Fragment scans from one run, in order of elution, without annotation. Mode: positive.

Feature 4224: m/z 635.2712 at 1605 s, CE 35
  m/z (Th)      Abund
   618.191        100
   469.318          5

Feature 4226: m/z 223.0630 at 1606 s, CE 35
  m/z (Th)      Abund
   207.073        100
   208.065         21
   209.091         10

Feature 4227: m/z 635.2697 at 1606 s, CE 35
  m/z (Th)      Abund
   617.248        100
   468.156          6

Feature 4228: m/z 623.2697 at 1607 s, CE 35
  m/z (Th)      Abund
   605.157        100
   468.146         10
   587.203         10
   577.246          9
   460.197          7

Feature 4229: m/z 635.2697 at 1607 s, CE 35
  m/z (Th)      Abund
   618.255        100
   469.320          4

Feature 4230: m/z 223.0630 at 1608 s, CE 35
  m/z (Th)      Abund
   208.114        100
   182.940         10
   210.016         10
   207.210          7

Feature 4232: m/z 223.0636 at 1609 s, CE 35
  m/z (Th)      Abund
   207.096        100
   208.102         18
   209.065         10

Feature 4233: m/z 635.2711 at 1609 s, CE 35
  m/z (Th)      Abund
   617.255        100
   468.274          6

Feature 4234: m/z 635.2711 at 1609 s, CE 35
  m/z (Th)      Abund
   618.239        100
   469.178          5

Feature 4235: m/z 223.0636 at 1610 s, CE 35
  m/z (Th)      Abund
   208.088        100
   182.941         11
   210.123          8
   207.134          6

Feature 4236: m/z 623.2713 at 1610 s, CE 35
  m/z (Th)      Abund
   605.118        100
   587.133         12
   468.087         10
   460.342          7
   577.163          6

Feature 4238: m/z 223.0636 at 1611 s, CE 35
  m/z (Th)      Abund
   207.089        100
   208.067         20
   209.059         11

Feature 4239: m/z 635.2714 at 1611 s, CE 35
  m/z (Th)      Abund
   617.216        100
   468.274          7

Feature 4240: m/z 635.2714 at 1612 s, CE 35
  m/z (Th)      Abund
   618.191        100
   469.285          4

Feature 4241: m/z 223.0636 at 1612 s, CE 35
  m/z (Th)      Abund
   208.063        100
   182.950         12
   210.053          9

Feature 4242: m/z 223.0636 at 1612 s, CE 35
  m/z (Th)      Abund
   209.078        100
   211.013         10

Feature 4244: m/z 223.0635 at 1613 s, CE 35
  m/z (Th)      Abund
   207.071        100
   208.037         20
   209.080         10

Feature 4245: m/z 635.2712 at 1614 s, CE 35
  m/z (Th)      Abund
   617.260        100
   468.188          7

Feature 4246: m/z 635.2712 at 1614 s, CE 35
  m/z (Th)      Abund
   618.202        100
   469.241          5

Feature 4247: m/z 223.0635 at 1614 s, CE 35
  m/z (Th)      Abund
   208.132        100
   182.932         12
   210.096          9
   207.161          8

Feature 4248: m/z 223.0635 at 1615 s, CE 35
  m/z (Th)      Abund
   209.098        100
   211.119         10

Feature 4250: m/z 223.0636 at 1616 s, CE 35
  m/z (Th)      Abund
   207.078        100
   208.053         21
   209.074         10

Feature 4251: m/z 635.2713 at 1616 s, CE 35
  m/z (Th)      Abund
   617.245        100
   468.187          7

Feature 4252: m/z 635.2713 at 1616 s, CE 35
  m/z (Th)      Abund
   618.240        100
   469.244          5

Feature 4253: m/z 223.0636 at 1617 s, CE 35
  m/z (Th)      Abund
   208.083        100
   210.114          9
   207.256          9
   183.031          9

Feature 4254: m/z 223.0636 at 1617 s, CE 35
  m/z (Th)      Abund
   209.069        100
   211.054         11

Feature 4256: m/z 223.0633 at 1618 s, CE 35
  m/z (Th)      Abund
   207.040        100
   208.069         21
   209.092         10

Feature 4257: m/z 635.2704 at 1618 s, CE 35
  m/z (Th)      Abund
   617.213        100
   468.172          7

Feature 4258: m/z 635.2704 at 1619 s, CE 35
  m/z (Th)      Abund
   618.207        100
   469.227          4

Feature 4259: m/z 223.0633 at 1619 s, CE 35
  m/z (Th)      Abund
   208.056        100
   207.100         12
   183.030         11
   210.016         11

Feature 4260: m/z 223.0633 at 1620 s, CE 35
  m/z (Th)      Abund
   209.062        100
   211.033         10
   184.062          4

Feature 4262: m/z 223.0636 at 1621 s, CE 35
  m/z (Th)      Abund
   207.066        100
   208.098         20
   209.061          9

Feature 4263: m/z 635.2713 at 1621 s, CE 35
  m/z (Th)      Abund
   617.226        100
   468.283          7

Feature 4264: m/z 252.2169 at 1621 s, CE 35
  m/z (Th)      Abund
   207.175        100

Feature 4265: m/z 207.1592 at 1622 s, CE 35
  m/z (Th)      Abund
   151.125        100
   133.115         53
   145.104         34
    89.032         26
   191.014         22

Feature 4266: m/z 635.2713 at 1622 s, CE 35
  m/z (Th)      Abund
   618.224        100
   469.345          6

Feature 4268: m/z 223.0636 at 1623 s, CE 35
  m/z (Th)      Abund
   207.057        100
   208.075         20
   209.067         10

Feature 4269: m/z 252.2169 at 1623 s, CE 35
  m/z (Th)      Abund
   207.132        100

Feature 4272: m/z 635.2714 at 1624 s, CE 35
  m/z (Th)      Abund
   617.280        100
   468.198          6

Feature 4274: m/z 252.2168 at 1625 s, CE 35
  m/z (Th)      Abund
   207.115        100
   208.235          6

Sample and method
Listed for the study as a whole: Physcomitrium patens, blank sample
MS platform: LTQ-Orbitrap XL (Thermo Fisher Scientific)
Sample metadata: tissue: gametophore; organism: Physcomitrium patens; strain: Gransden; treatment: 34S treatment
Project: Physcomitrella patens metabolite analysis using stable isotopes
